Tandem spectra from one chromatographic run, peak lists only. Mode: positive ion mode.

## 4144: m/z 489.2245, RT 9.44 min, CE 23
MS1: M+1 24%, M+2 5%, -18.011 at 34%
ProductMz  norm. int.
73.0209    1
88.9781    1
146.9130   1
202.0894   2
342.3803   1
377.1873   3
433.2506   1
489.2252   100

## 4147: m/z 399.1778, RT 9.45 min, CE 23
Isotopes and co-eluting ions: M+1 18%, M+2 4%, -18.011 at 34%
ProductMz  norm. int.
57.0698    1
116.1070   1
134.1175   2
228.9665   1
380.3518   1
381.3561   1
399.1775   100

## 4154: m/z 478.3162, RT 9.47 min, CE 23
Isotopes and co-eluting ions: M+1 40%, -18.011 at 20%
ProductMz  norm. int.
78.9246    71
110.0285   68
152.1361   69
228.9640   100
266.1437   69
375.1863   62
447.7758   62

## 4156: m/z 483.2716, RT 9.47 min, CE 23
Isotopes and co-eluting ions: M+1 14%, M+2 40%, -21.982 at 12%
ProductMz  norm. int.
89.0597    76
90.0720    42
111.9199   42
133.0859   68
151.9579   33
196.1286   42
210.8400   39
228.9717   40
264.3252   33
348.2355   42
399.1770   100
467.3555   63

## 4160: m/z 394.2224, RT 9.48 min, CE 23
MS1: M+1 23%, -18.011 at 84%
ProductMz  norm. int.
219.2712   48
228.9623   100
293.7310   40

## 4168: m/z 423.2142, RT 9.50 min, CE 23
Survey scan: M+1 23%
ProductMz  norm. int.
89.0599    2
120.0630   1
155.9108   1
350.4229   1
423.2139   100

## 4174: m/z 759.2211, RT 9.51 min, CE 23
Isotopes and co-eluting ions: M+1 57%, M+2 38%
ProductMz  norm. int.
184.0732   100
239.0954   11
281.0510   15
299.0616   38
300.0625   16
355.0708   11
356.0717   10
359.0293   8
415.0370   10
416.0395   9
429.0876   12
430.0879   18
503.1087   7
504.1073   20

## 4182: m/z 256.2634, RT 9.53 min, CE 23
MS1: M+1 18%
ProductMz  norm. int.
256.2632   100

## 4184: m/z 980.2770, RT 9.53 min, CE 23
ProductMz  norm. int.
149.0452   10
202.0780   43
221.0842   43
225.0431   13
228.9698   22
239.0958   32
281.0515   35
299.0616   65
341.0174   16
355.0701   75
359.0268   37
415.0372   31
429.0885   100
503.1065   41

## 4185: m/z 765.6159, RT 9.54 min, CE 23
ProductMz  norm. int.
102.1277   23
103.1314   3
146.8467   1
154.9821   1
184.0734   100
185.0777   1
202.0779   7
203.0817   2
228.9669   2
252.9557   1
608.3959   4
664.4548   6
694.1431   1
765.6224   33

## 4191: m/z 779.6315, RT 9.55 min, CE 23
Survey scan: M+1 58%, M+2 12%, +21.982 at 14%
ProductMz  norm. int.
90.1208    1
184.0734   100
202.0784   8
206.0292   1
228.9673   3
237.2638   1
360.1149   1
388.4470   2
522.8991   1
539.3798   1
735.0297   1
779.6282   29

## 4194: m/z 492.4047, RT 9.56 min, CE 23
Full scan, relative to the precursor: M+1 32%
ProductMz  norm. int.
118.9802   15
125.8645   16
133.8735   14
135.0804   32
193.0178   14
202.0781   100
203.0829   15
220.1224   14
228.9658   46

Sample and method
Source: Homo sapiens
MS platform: Thermo Orbitrap Exploris 240
Preparation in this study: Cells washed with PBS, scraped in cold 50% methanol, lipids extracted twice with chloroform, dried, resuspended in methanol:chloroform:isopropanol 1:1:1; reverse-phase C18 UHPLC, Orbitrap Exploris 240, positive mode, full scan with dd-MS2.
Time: 72 hours post infection
Material: cultured fibroblast cells
Treatment: mock infection
Strain: HFF-hTERT fibroblasts
Sample: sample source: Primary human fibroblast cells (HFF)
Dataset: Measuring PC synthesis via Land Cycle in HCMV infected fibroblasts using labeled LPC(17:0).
